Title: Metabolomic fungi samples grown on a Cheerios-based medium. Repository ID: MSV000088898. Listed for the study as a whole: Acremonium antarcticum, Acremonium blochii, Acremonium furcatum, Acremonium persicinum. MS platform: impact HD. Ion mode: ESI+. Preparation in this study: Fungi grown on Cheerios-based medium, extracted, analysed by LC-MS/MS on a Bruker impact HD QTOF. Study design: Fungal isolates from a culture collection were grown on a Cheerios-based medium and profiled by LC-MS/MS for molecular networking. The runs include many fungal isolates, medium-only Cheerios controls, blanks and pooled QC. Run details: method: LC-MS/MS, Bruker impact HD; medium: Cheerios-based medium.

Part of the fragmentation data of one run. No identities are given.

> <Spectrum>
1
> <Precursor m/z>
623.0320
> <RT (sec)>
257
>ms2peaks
393.9701 (14)
413.9786 (9)
415.9731 (10)
455.9871 (13)
475.9923 (17)
477.9890 (30)
540.0055 (80)
541.0066 (10)
558.0179 (21)
623.0317 (100)
END

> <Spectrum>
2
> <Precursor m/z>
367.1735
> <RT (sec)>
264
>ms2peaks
121.1015 (7)
123.0406 (9)
123.0793 (7)
137.0562 (10)
240.0203 (12)
255.0051 (7)
255.0422 (100)
256.0460 (14)
257.0403 (33)
349.0857 (6)
END

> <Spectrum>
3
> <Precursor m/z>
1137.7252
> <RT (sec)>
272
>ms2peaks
119.0862 (5)
268.1024 (4)
461.1253 (18)
522.3494 (8)
558.3737 (5)
580.3575 (100)
581.3588 (27)
582.3714 (4)
596.1818 (3)
728.2179 (9)
END

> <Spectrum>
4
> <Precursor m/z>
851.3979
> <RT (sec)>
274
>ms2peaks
119.0849 (10)
123.0409 (8)
135.0796 (7)
416.2190 (6)
437.1948 (100)
438.1989 (28)
577.3544 (7)
577.8506 (8)
580.3610 (42)
581.3616 (14)
END

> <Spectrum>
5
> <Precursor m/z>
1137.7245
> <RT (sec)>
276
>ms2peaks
137.0572 (10)
197.0801 (9)
306.2843 (8)
307.2784 (11)
540.3666 (13)
558.3779 (15)
580.3577 (100)
581.3598 (40)
582.3514 (8)
611.0768 (8)
END

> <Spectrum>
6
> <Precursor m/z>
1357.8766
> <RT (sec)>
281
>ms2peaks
263.2371 (9)
337.2717 (6)
355.2842 (6)
421.3471 (100)
422.3507 (34)
423.3551 (6)
439.3570 (36)
440.3589 (11)
457.3684 (6)
517.3881 (9)
END

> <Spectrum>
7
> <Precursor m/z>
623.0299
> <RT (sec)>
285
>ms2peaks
331.9524 (10)
413.9766 (8)
415.9716 (11)
455.9876 (12)
475.9928 (15)
477.9859 (27)
540.0063 (80)
541.0096 (11)
558.0165 (21)
623.0324 (100)
END

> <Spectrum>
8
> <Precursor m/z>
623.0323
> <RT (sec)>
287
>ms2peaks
393.9691 (13)
413.9795 (11)
415.9731 (9)
455.9889 (12)
475.9932 (17)
477.9895 (31)
540.0067 (71)
541.0046 (8)
558.0163 (21)
623.0325 (100)
END

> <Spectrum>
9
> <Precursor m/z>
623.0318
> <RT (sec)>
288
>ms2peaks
393.9699 (13)
413.9784 (9)
415.9720 (13)
455.9874 (12)
475.9952 (13)
477.9897 (36)
540.0057 (71)
541.0091 (11)
558.0171 (25)
623.0323 (100)
END

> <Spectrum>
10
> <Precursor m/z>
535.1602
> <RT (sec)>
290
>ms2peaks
111.0812 (8)
123.0422 (8)
123.0779 (6)
139.0755 (5)
165.0522 (12)
167.0345 (10)
209.0797 (6)
231.0650 (100)
232.0708 (11)
459.1099 (9)
END

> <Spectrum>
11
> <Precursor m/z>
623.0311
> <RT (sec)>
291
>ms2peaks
281.0985 (11)
331.9547 (10)
393.9691 (15)
413.9758 (12)
455.9854 (15)
475.9911 (13)
477.9883 (28)
540.0044 (75)
558.0173 (26)
623.0322 (100)
END

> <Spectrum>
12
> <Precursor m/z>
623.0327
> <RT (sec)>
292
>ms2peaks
331.9538 (11)
393.9698 (12)
413.9746 (13)
455.9884 (14)
475.9930 (18)
477.9890 (34)
540.0051 (79)
541.0063 (10)
558.0185 (30)
623.0316 (100)
END
